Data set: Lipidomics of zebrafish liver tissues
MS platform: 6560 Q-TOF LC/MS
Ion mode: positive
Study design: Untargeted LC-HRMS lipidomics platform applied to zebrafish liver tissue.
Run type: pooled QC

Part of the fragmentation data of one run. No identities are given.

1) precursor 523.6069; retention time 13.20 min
> 100.1108,10
> 173.0969,6
> 191.1057,6
> 334.1794,4
> 372.1443,12
> 406.3499,5
> 495.9403,5
> 507.2963,11
> 523.6003,100

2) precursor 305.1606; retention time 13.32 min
> 92.0587,49
> 118.0844,43
> 213.2350,43
> 230.2470,21
> 305.1581,100

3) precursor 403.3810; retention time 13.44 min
> 61.0278,100
> 71.0719,89
> 88.0464,40
> 91.0523,71
> 129.0138,29
> 265.1621,56
> 312.3264,29

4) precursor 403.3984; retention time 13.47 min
> 91.0541,94
> 183.0619,35
> 310.3462,100
> 329.1612,46

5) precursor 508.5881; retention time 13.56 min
> 73.0650,41
> 130.1602,51
> 135.0797,19
> 251.1654,29
> 466.2903,100

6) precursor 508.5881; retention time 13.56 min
> 118.9707,27
> 173.0986,10
> 191.1085,17
> 209.1165,29
> 276.9619,12
> 346.3287,17
> 420.2838,10
> 447.2710,10
> 508.5829,100

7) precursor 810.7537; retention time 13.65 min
> 243.9631,45
> 360.3598,100
> 388.3971,43
> 389.3287,29
> 389.3944,66
> 410.9294,43
> 550.8873,38
> 568.0178,42
> 569.8672,35
> 750.9272,28

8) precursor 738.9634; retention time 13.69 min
> 228.9837,35
> 269.0022,32
> 270.9713,73
> 392.9880,37
> 434.0069,39
> 492.9574,100
> 493.9456,31
> 493.9757,23
> 574.9362,26
> 680.9313,28

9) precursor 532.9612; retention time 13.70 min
> 64.9776,100
> 104.9920,9
> 146.9106,22
> 146.9744,15
> 228.9134,50
> 228.9870,23
> 248.9459,27
> 433.2657,11

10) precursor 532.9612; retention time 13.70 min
> 104.9923,44
> 144.9659,29
> 162.9497,32
> 228.9803,100
> 244.9542,23
> 268.9997,21
> 310.9190,39
> 311.1448,46
> 312.0405,40
> 368.9450,22

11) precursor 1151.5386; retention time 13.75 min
> 268.9958,92
> 392.9890,47
> 433.0037,100
> 515.0058,97
> 556.9951,86
> 597.0092,44
> 720.9974,74
> 885.0101,55
> 925.0129,52
> 1049.0118,45

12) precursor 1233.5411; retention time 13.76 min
> 432.9933,19
> 515.0005,100
> 556.9814,23
> 597.0028,18
> 761.0102,20
> 763.0214,17
> 843.0131,40
> 884.9986,17
> 967.0150,28
> 1049.0184,43

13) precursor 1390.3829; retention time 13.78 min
> 433.0040,71
> 515.0095,75
> 597.0099,100
> 598.0143,38
> 679.0147,38
> 680.0096,26
> 843.0213,47
> 925.0184,25
> 1089.0242,21
> 1172.0337,29

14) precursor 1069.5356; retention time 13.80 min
> 268.9972,77
> 433.0053,100
> 515.0073,80
> 556.9973,33
> 597.0071,44
> 638.9977,46
> 721.0023,58
> 761.0110,34
> 843.0160,32
> 885.0088,37

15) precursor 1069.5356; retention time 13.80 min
> 433.0036,28
> 515.0068,100
> 597.0103,32
> 679.0148,35
> 720.9971,35
> 803.0051,21
> 843.0211,49
> 885.0143,27
> 967.0098,23
> 1049.0210,22

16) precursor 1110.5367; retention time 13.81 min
> 268.9987,78
> 433.0035,98
> 474.9933,60
> 515.0079,100
> 556.9979,56
> 597.0127,63
> 679.0107,42
> 721.0024,76
> 803.0005,42
> 843.0225,44

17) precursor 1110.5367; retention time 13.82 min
> 268.9996,33
> 433.0029,20
> 515.0071,100
> 679.0107,19
> 721.0013,40
> 761.0176,16
> 843.0242,39
> 967.0035,19
> 1007.0302,21
> 1049.0154,20

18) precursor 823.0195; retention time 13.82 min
> 186.9930,22
> 228.9832,30
> 268.9976,100
> 392.9909,28
> 433.0053,34
> 474.9930,24
> 515.0082,26
> 556.9971,47
> 639.0016,16
> 721.0028,12

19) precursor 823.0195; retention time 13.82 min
> 268.9972,93
> 392.9888,23
> 433.0037,50
> 474.9913,31
> 515.0076,100
> 556.9986,30
> 597.0085,30
> 638.9978,45
> 679.0141,28
> 721.0018,57

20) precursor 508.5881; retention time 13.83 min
> 73.0622,42
> 187.0287,8
> 508.5809,100

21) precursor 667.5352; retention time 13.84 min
> 104.9923,32
> 176.0661,10
> 186.9958,93
> 228.9837,16
> 268.9981,100
> 340.0694,12
> 433.0069,14
> 450.9721,11
> 490.9634,23
> 515.0060,12

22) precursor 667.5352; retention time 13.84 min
> 104.9913,28
> 186.9947,40
> 268.9981,100
> 392.9872,16
> 408.9552,34
> 433.0004,16
> 435.0063,23
> 515.0074,16
> 585.0377,21
> 667.5283,26

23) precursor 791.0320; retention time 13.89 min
> 80.9483,18
> 104.9898,26
> 113.1304,24
> 186.9930,37
> 244.9527,14
> 268.9956,100
> 270.9727,16
> 299.0077,35
> 474.9893,21
> 544.0293,16

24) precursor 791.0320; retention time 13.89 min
> 186.9920,55
> 268.9972,100
> 433.0025,51
> 448.9715,52
> 463.0154,58
> 474.9986,36
> 490.9624,37
> 515.0100,37
> 545.0173,42
> 721.0092,40

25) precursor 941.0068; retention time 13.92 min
> 269.0005,72
> 284.9766,18
> 433.0081,22
> 444.0934,38
> 448.9803,16
> 530.9780,100
> 556.9235,28
> 612.9813,28
> 639.9949,23
> 829.5538,21

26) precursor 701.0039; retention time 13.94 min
> 64.9768,21
> 104.9918,52
> 186.9944,60
> 228.9834,64
> 268.9980,100
> 392.9894,52
> 393.9942,33
> 394.9636,18
> 559.9714,14
> 640.9753,17

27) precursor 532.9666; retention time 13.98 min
> 64.9783,100
> 104.9919,84
> 106.9904,19
> 137.0531,41
> 144.9639,34
> 186.9943,18
> 203.0128,40
> 204.9624,19
> 228.9816,64
> 244.9540,22

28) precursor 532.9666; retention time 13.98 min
> 64.9771,13
> 96.9289,15
> 186.9977,17
> 228.9831,100
> 229.9819,11
> 269.0002,16
> 269.9993,27
> 310.9843,13
> 368.9460,24
> 369.9467,14

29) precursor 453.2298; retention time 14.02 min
> 217.0538,63
> 230.9156,58
> 266.0408,100
> 371.1738,13
> 372.1639,49
